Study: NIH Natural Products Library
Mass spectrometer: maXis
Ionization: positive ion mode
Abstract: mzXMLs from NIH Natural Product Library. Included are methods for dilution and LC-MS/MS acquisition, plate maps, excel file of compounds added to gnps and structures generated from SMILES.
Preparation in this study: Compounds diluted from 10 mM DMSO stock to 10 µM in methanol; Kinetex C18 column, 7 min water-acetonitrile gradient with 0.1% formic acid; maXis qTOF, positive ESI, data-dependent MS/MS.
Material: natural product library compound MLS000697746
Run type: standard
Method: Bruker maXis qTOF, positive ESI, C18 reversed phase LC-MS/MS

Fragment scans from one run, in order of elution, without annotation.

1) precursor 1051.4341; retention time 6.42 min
"129.0495","8"
"135.0065","8"
"189.0575","8"
"226.9480","10"
"283.9416","7"
"319.6601","6"
"345.2355","5"
"371.1616","7"
"371.2157","8"
"387.0220","6"
"389.0686","7"
"392.7439","9"
"400.3932","7"
"401.9918","7"
"429.1187","6"
"431.1372","10"
"446.5212","7"
"456.1446","7"
"463.4980","7"
"497.2428","5"
"530.4575","5"
"537.3897","100"
"538.2880","5"
"538.3951","39"
"538.4835","7"
"539.3902","10"
"540.3951","6"
"579.0625","7"
"597.7991","5"
"646.1759","8"
"670.0290","6"
"695.0750","6"
"733.3306","6"
"734.3442","6"
"957.9065","7"
"972.1515","7"

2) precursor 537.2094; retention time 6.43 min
"115.9623","39"
"158.9664","75"
"162.9382","89"
"162.9865","61"
"199.0991","71"
"206.8998","57"
"217.1787","32"
"264.8811","68"
"295.3421","75"
"335.2023","54"
"352.1215","86"
"355.1269","52"
"365.1584","30"
"368.2264","32"
"369.3042","39"
"371.9135","14"
"403.1774","61"
"418.3273","54"
"418.6774","9"
"419.1744","66"
"419.7573","21"
"433.2137","89"
"459.3462","39"
"497.5041","87"
"504.3149","100"
"534.3695","70"
"535.4604","52"

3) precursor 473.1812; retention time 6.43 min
"107.0489","62"
"115.9580","64"
"116.0588","65"
"137.0234","62"
"142.9430","100"
"144.9943","65"
"153.0231","54"
"208.0780","76"
"238.8655","16"
"239.8725","59"
"240.1207","16"
"279.1125","59"
"350.1859","59"
"355.1644","64"
"358.1187","19"
"367.1769","49"
"372.1438","22"
"390.1917","38"
"405.1940","40"
"426.2124","54"
"442.2245","56"
"456.7564","78"
"466.8930","67"
"467.7105","35"
"470.9745","40"
"471.2812","64"

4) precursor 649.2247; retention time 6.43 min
"133.1006","41"
"158.9617","59"
"177.1338","45"
"202.1154","67"
"217.0790","47"
"241.1070","45"
"243.1510","71"
"263.8714","44"
"273.1331","38"
"290.9259","46"
"310.9203","79"
"318.8667","18"
"339.1529","45"
"347.1830","42"
"371.1462","38"
"381.1318","33"
"382.1388","19"
"389.1859","56"
"434.7893","37"
"521.3376","38"
"538.0519","26"
"540.8022","31"
"565.1188","100"
"566.6386","10"
"585.4636","31"
"589.8203","17"
"595.2512","40"
"616.6603","32"
"647.3038","45"
"647.4760","55"

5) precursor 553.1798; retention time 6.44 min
"142.0639","19"
"158.9614","18"
"306.8453","32"
"313.1916","23"
"314.1786","30"
"329.9250","21"
"350.2641","33"
"367.1235","26"
"371.1616","22"
"371.8751","23"
"372.1553","20"
"397.8282","25"
"422.1216","23"
"497.2023","19"
"550.6403","11"
"551.3448","100"
"551.3972","31"
"551.6383","29"

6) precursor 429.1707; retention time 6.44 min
"107.9734","69"
"146.1181","55"
"158.9639","40"
"187.0240","56"
"199.7962","61"
"285.1432","8"
"311.2874","100"
"311.7772","42"
"312.2936","71"
"317.0142","68"
"336.9792","56"
"341.0469","40"
"353.3625","55"
"362.1676","44"
"364.3336","60"
"371.1566","89"
"372.1668","69"
"373.1427","55"
"386.3093","8"
"407.2639","48"
"424.7304","36"
"427.1786","94"

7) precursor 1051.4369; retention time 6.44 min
"135.0063","6"
"273.8276","4"
"294.9420","4"
"296.9587","8"
"338.1018","5"
"350.2715","5"
"355.1306","5"
"389.1663","5"
"407.2358","6"
"408.1440","7"
"422.0971","4"
"468.1884","8"
"470.8104","6"
"497.1313","6"
"505.1198","6"
"507.6950","5"
"530.6631","6"
"535.5663","5"
"537.3895","100"
"538.3972","48"
"538.5090","5"
"539.3968","10"
"552.9873","6"
"624.9118","7"
"669.7861","6"
"699.0362","6"
"729.2339","5"
"738.7996","4"
"837.7062","5"
"843.0200","4"
"882.2470","5"
"946.3414","6"
"946.9108","4"

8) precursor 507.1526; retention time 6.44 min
"110.0890","34"
"135.0017","46"
"135.1173","60"
"177.2265","51"
"192.0409","42"
"219.0629","31"
"222.9388","49"
"228.0404","52"
"247.9946","16"
"249.0614","42"
"261.1273","44"
"301.1439","34"
"327.2949","26"
"329.9973","33"
"337.8311","62"
"346.8456","14"
"371.1633","46"
"381.1784","47"
"401.1179","35"
"419.1866","61"
"420.1693","35"
"429.3120","38"
"436.1516","36"
"461.2122","25"
"490.7705","32"
"502.6625","42"
"505.2693","22"
"505.3255","100"
"505.3568","52"

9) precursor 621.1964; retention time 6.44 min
"107.9672","40"
"115.0746","40"
"168.9424","23"
"181.1348","32"
"182.2320","19"
"227.9593","28"
"233.9418","32"
"239.0994","33"
"240.9155","38"
"240.9525","33"
"245.9553","23"
"247.9288","22"
"281.1111","30"
"286.1893","31"
"313.1845","49"
"331.1082","47"
"371.0887","31"
"371.1523","36"
"406.9507","42"
"411.3186","22"
"413.1492","37"
"431.9926","31"
"501.0708","34"
"524.1589","34"
"537.3734","30"
"537.4103","54"
"561.4014","32"
"577.3305","37"
"585.3625","25"
"585.4058","28"
"605.4382","20"
"613.3632","24"
"616.3440","19"
"619.3098","100"
"619.4144","53"
"619.4228","53"

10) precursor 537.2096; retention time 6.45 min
"95.0053","79"
"133.0868","81"
"136.0814","100"
"136.0976","38"
"178.0833","85"
"215.1274","85"
"221.1385","48"
"252.0984","100"
"279.0990","73"
"326.9095","10"
"361.1303","67"
"367.8902","65"
"369.1944","71"
"371.1610","65"
"384.0942","81"
"394.8483","62"
"416.1638","94"
"422.9518","98"
"425.2061","62"
"440.1424","71"
"440.2677","19"
"447.6904","10"
"460.3831","52"
"493.6536","50"
"501.3556","40"
"503.3005","67"
"535.3935","73"

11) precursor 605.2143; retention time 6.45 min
"158.9613","52"
"194.9977","53"
"225.1551","40"
"240.0357","48"
"257.8825","40"
"269.1054","47"
"285.7213","57"
"298.8651","75"
"337.1946","47"
"371.1613","100"
"371.1920","60"
"396.7449","55"
"429.2829","53"
"431.9633","56"
"433.8931","60"
"465.5262","43"
"467.5595","48"
"469.0972","49"
"474.9086","51"
"484.3628","35"
"490.1487","47"
"490.8055","65"
"503.8231","53"
"509.2835","53"
"514.1955","47"
"527.8652","47"
"532.8749","55"
"537.3770","92"
"538.4028","41"
"539.3884","40"
"567.0031","51"
"570.3777","59"
"575.1647","48"
"578.7598","39"
"601.6387","44"
"603.3877","37"

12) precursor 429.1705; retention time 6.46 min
"113.9606","60"
"122.1333","73"
"197.0654","40"
"225.7528","11"
"267.1597","51"
"267.2216","60"
"268.1561","71"
"293.1433","69"
"301.2370","11"
"311.2997","93"
"312.2798","100"
"324.2556","64"
"341.1275","80"
"344.2076","69"
"373.4309","11"
"387.8832","76"

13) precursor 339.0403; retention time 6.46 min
"97.0865","87"
"142.9325","100"
"215.1216","80"
"216.9792","36"
"239.0592","46"
"257.1511","44"
"295.8432","8"

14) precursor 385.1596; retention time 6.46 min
"113.9648","62"
"171.0078","88"
"217.0994","78"
"224.9043","68"
"240.9246","92"
"280.2373","60"
"291.2007","30"
"299.1198","92"
"324.3380","100"
"362.8002","64"
"367.7413","84"
"373.9811","96"

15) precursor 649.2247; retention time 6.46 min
"128.9543","56"
"135.0085","100"
"157.1173","35"
"175.0341","73"
"194.9727","37"
"226.9566","51"
"240.9185","59"
"242.9151","49"
"248.2829","41"
"277.9298","59"
"288.9297","57"
"311.1237","8"
"311.2431","71"
"312.1637","43"
"340.6755","89"
"344.1448","46"
"350.2862","65"
"369.1510","57"
"371.1652","49"
"372.1589","48"
"399.1231","60"
"399.1748","44"
"400.8785","57"
"408.1164","41"
"415.1538","27"
"426.1752","41"
"443.1245","35"
"497.1931","71"
"570.8484","54"
"581.2667","37"
"646.4834","30"
"647.1769","49"

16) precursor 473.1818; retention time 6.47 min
"107.9650","69"
"109.0743","82"
"141.0007","100"
"153.0895","54"
"157.0974","74"
"172.1185","89"
"209.0120","69"
"217.0466","54"
"227.0555","52"
"272.8501","72"
"279.8476","8"
"280.7190","8"
"291.2279","75"
"301.8072","79"
"311.3028","64"
"339.1381","64"
"361.9705","61"
"371.2457","82"
"405.1818","48"

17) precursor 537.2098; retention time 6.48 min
"95.0849","78"
"105.0321","83"
"127.0382","68"
"174.8867","68"
"182.0896","58"
"220.2191","27"
"235.1091","92"
"263.2639","100"
"276.2833","8"
"312.9766","47"
"313.9844","47"
"331.2022","27"
"354.8005","37"
"369.2142","53"
"371.1549","95"
"420.2874","69"
"494.3083","56"
"535.2760","58"

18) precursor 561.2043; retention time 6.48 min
"153.9699","63"
"156.9452","29"
"172.1967","75"
"174.9130","47"
"177.1125","65"
"204.9518","43"
"226.9446","41"
"230.9982","69"
"240.1560","27"
"304.8646","71"
"341.4217","52"
"343.1192","69"
"345.2682","57"
"372.1667","100"
"404.0968","63"
"416.2779","69"
"449.5410","47"
"469.5327","36"
"470.0978","51"
"493.3618","53"
"533.0634","31"
"534.8248","43"
"542.9285","49"
"543.8193","49"
"551.7896","23"
"557.6631","49"
"557.7571","41"
"559.2811","52"
"559.4034","60"

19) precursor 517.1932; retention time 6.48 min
"143.0159","100"
"145.0110","30"
"151.8902","32"
"189.9476","33"
"205.8818","25"
"240.1776","46"
"250.8675","32"
"307.6859","39"
"311.2431","25"
"332.1555","33"
"348.1476","25"
"352.3870","36"
"358.8985","38"
"360.7485","26"
"364.9795","29"
"368.2186","34"
"371.1729","39"
"375.6805","33"
"379.2689","30"
"387.1545","43"
"392.9799","27"
"417.2043","25"
"420.4302","32"
"422.0437","30"
"425.3375","31"
"434.9966","32"
"451.1418","47"
"453.2368","25"
"457.0540","40"
"469.0240","26"
"470.8058","34"
"513.6948","35"
"515.0082","28"
"515.0941","25"
"515.3516","27"
"515.5369","47"

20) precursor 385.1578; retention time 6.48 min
"106.9376","69"
"129.0877","82"
"132.9743","84"
"151.9687","100"
"171.1041","69"
"208.0550","84"
"211.2335","76"
"256.2010","27"
"257.0076","47"
"258.9832","47"
"281.0442","57"
"287.1939","76"
"294.3099","73"
"301.1438","84"
"312.8428","67"

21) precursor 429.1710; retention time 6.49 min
"105.9377","63"
"107.9671","44"
"133.9837","43"
"158.9689","30"
"170.7892","25"
"190.0930","49"
"196.0859","52"
"225.1791","26"
"242.9182","52"
"245.1194","50"
"311.2943","100"
"312.2868","42"
"312.3150","67"
"313.2963","56"
"315.1140","31"
"324.3202","37"
"332.1918","19"
"338.9695","61"
"341.1974","30"
"365.1430","36"
"383.8993","56"

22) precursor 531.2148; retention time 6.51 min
"99.0951","81"
"143.0215","69"
"161.0206","69"
"250.1776","72"
"284.8608","9"
"310.2643","72"
"310.7237","76"
"323.0204","52"
"333.1647","59"
"342.2755","90"
"345.2201","62"
"367.2721","64"
"370.2686","64"
"371.1538","50"
"422.1746","57"
"430.1247","33"
"465.3889","100"
"473.7470","90"
"483.3341","45"
"496.7762","76"
"515.3923","47"

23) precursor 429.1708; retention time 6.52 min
"145.1022","43"
"149.1263","51"
"184.8772","59"
"199.9397","33"
"217.2521","44"
"222.9032","57"
"238.8778","61"
"240.0574","52"
"268.1693","39"
"278.0152","65"
"285.0759","36"
"287.3386","68"
"288.1421","53"
"298.9375","47"
"311.2847","91"
"312.3010","47"
"327.0788","35"
"330.8982","76"
"346.2527","53"
"359.2192","39"
"371.1580","100"
"371.2152","79"
"372.1707","97"
"379.2419","43"
"385.1717","49"
"386.1841","51"
"391.4192","63"
"396.0477","32"
"402.7179","49"
"421.8435","36"
"423.8612","43"

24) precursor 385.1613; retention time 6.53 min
"113.8735","88"
"173.0754","100"
"189.0901","93"
"213.8450","12"
"216.0246","95"
"338.2299","93"

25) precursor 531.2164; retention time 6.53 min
"105.0016","70"
"107.0509","72"
"133.0799","70"
"144.0182","100"
"163.9429","80"
"210.0493","65"
"211.1989","39"
"221.0144","94"
"225.1194","96"
"236.1632","57"
"257.2502","74"
"288.2975","87"
"301.1370","59"
"307.1451","70"
"325.1524","91"
"328.8955","44"
"341.1828","56"
"345.1167","48"
"364.8129","57"
"367.9629","31"
"384.1685","50"
"389.1270","72"
"399.3062","98"
"401.1617","68"
"433.9472","56"
"440.8026","22"
"466.0633","57"
"497.8237","70"
"524.8608","67"
"529.3114","83"

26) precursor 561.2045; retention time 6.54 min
"184.9828","53"
"208.1555","58"
"222.9032","51"
"242.0691","91"
"290.8614","85"
"299.0614","47"
"312.2623","62"
"314.8951","51"
"328.8847","69"
"349.1772","82"
"371.1568","56"
"383.9774","76"
"413.8533","42"
"425.1119","49"
"447.2738","78"
"461.2848","65"
"470.9615","80"
"497.3043","76"
"497.4419","100"
"505.7864","44"
"543.0957","58"
"559.1824","36"

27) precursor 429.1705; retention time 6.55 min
"125.0270","38"
"151.9098","36"
"176.8134","28"
"200.9258","30"
"201.9766","42"
"217.2666","37"
"245.1693","29"
"266.8508","27"
"278.2086","30"
"293.9037","19"
"303.9097","53"
"311.2957","100"
"313.2971","23"
"324.7074","20"
"335.1584","35"
"337.6736","55"
"341.8595","55"
"342.0030","27"
"342.3012","14"
"371.1652","32"
"378.1689","27"
"389.0012","45"
"393.1457","36"
"411.8433","31"
"420.1242","23"
"426.4177","26"
"427.3141","43"

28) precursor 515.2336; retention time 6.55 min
"115.0218","45"
"142.9762","18"
"143.0167","100"
"144.0133","19"
"161.0282","23"
"169.1002","18"
"170.1162","20"
"185.0239","25"
"199.0457","38"
"239.0869","28"
"254.9982","20"
"267.9606","16"
"288.1487","11"
"296.2833","15"
"308.9545","19"
"327.1903","20"
"331.1552","6"
"371.1483","21"
"374.1544","22"
"379.2805","19"
"406.1118","20"
"412.1988","13"
"429.1964","13"
"445.3185","24"
"462.9961","19"
"477.2102","14"
"477.3667","13"
"485.9059","9"
"513.1807","11"

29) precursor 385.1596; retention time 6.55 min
"127.0314","60"
"133.0822","74"
"147.1206","75"
"162.9940","54"
"173.1382","100"
"177.9505","61"
"243.0857","81"
"280.8107","91"
"286.2363","89"
"289.2292","9"
"297.3257","53"
"318.0212","74"
"347.6650","46"
"359.2946","26"
"363.3767","65"
"372.3433","30"
"381.8119","25"

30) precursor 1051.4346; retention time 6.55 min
"156.9466","5"
"537.3917","100"
"538.2976","4"
"538.3921","33"
"539.4005","10"
"540.4026","6"

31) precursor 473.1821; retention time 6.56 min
"107.9651","86"
"133.0868","73"
"173.0806","80"
"197.0877","73"
"246.7705","11"
"347.1346","50"
"348.2108","55"
"353.1117","89"
"362.1636","52"
"369.1472","100"
"378.9898","68"
"407.1995","91"
"414.2217","59"
"430.3888","59"
"439.2660","27"

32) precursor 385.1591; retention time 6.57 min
"132.9904","61"
"148.9756","100"
"161.0636","84"
"172.8895","27"
"184.8934","75"
"223.1112","71"
"223.2063","70"
"269.7131","43"
"273.3206","9"
"295.0924","84"
"299.1922","75"
"302.8040","52"
"349.9214","64"
"351.0280","41"
"351.1511","29"

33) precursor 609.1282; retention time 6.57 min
"115.0724","81"
"129.9825","81"
"132.9950","56"
"180.1664","98"
"184.8880","92"
"242.9369","67"
"310.3064","79"
"311.0361","60"
"311.3099","79"
"371.1538","100"
"391.2184","67"
"395.7863","67"
"407.7902","81"
"419.0847","46"
"422.8374","79"
"441.1871","52"
"460.9514","48"
"468.8043","54"
"479.9839","40"
"514.6652","44"
"520.9514","65"
"526.7000","54"
"538.3842","44"
"539.3637","42"
"539.3961","69"
"539.4284","67"
"571.2957","52"
"574.1392","56"
"577.0424","44"
"586.9429","48"
"600.7850","71"
"601.6488","42"
"602.5278","46"
"605.4186","54"
"606.4327","71"
"607.4673","69"

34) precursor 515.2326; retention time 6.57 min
"115.0223","34"
"116.0244","32"
"126.9081","45"
"142.9049","12"
"143.0171","100"
"144.0144","37"
"145.0210","30"
"158.9639","24"
"161.0257","33"
"164.9160","23"
"189.0490","37"
"221.1623","36"
"240.9123","33"
"280.2474","33"
"294.7643","31"
"297.2400","20"
"322.1665","36"
"326.9565","29"
"327.1940","23"
"337.9554","30"
"343.2303","27"
"371.1730","27"
"372.1591","26"
"373.1773","37"
"399.2274","23"
"432.8161","36"
"440.7190","19"
"451.8820","27"
"509.8768","13"

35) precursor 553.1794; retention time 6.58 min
"158.9714","37"
"304.8056","28"
"313.1698","39"
"314.1855","21"
"327.8315","27"
"328.3146","40"
"334.8489","45"
"353.0109","25"
"395.9883","52"
"405.1779","24"
"411.9828","5"
"465.2451","25"
"514.3537","6"
"550.6285","40"
"551.3445","100"
"551.3960","42"
"551.6214","23"

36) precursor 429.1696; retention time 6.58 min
"120.9879","46"
"126.8700","35"
"144.9943","40"
"156.1360","49"
"156.9528","47"
"163.1135","47"
"184.8853","28"
"229.1839","40"
"303.9549","39"
"308.7063","36"
"310.2755","25"
"311.2930","100"
"385.1795","22"

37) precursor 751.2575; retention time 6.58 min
"128.9544","71"
"148.9367","84"
"216.9236","65"
"269.8668","51"
"279.9676","59"
"291.8907","84"
"318.0426","63"
"343.1230","100"
"357.3431","71"
"358.9552","57"
"367.8407","82"
"371.1685","59"
"372.1668","61"
"395.1689","82"
"408.9083","71"
"421.2224","98"
"424.3162","63"
"429.1553","86"
"431.0457","86"
"497.1223","53"
"498.2146","57"
"498.9434","55"
"537.3912","69"
"545.3196","73"
"549.3473","71"
"553.8674","53"
"569.2947","67"
"572.2094","51"
"589.6655","63"
"667.7992","69"
"670.9660","61"
"693.3383","84"
"694.5023","67"
"695.3837","80"
"740.9216","51"
"747.6328","55"

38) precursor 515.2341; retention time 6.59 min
"112.9560","22"
"133.0347","25"
"133.0894","28"
"134.0324","17"
"142.1686","12"
"143.0155","100"
"145.0082","38"
"145.1144","16"
"158.9642","20"
"161.9770","17"
"162.0302","21"
"226.0226","27"
"264.9334","13"
"280.9815","34"
"287.1502","23"
"338.8787","22"
"340.0008","27"
"353.7449","8"
"367.8033","18"
"371.1730","20"
"472.0774","15"
"513.3622","16"

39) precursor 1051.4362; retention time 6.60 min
"537.3954","100"
"538.3964","41"
"539.4010","14"

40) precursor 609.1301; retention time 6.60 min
"193.9380","75"
"241.9953","100"
"252.1938","73"
"307.7460","100"
"311.2544","67"
"314.2391","82"
"319.9219","10"
"321.2393","53"
"337.1151","63"
"343.2379","55"
"355.0675","75"
"362.8447","10"
"371.1546","51"
"385.1764","61"
"387.1711","61"
"388.3900","39"
"396.1832","57"
"415.8607","53"
"443.1172","45"
"497.3230","10"
"499.1845","49"
"534.8168","35"
"538.3880","47"
"538.4163","86"
"539.3925","75"
"604.3674","94"
"605.4296","69"
"606.4211","69"
"606.4604","59"
"606.5270","43"
"607.3261","71"
"607.3851","25"
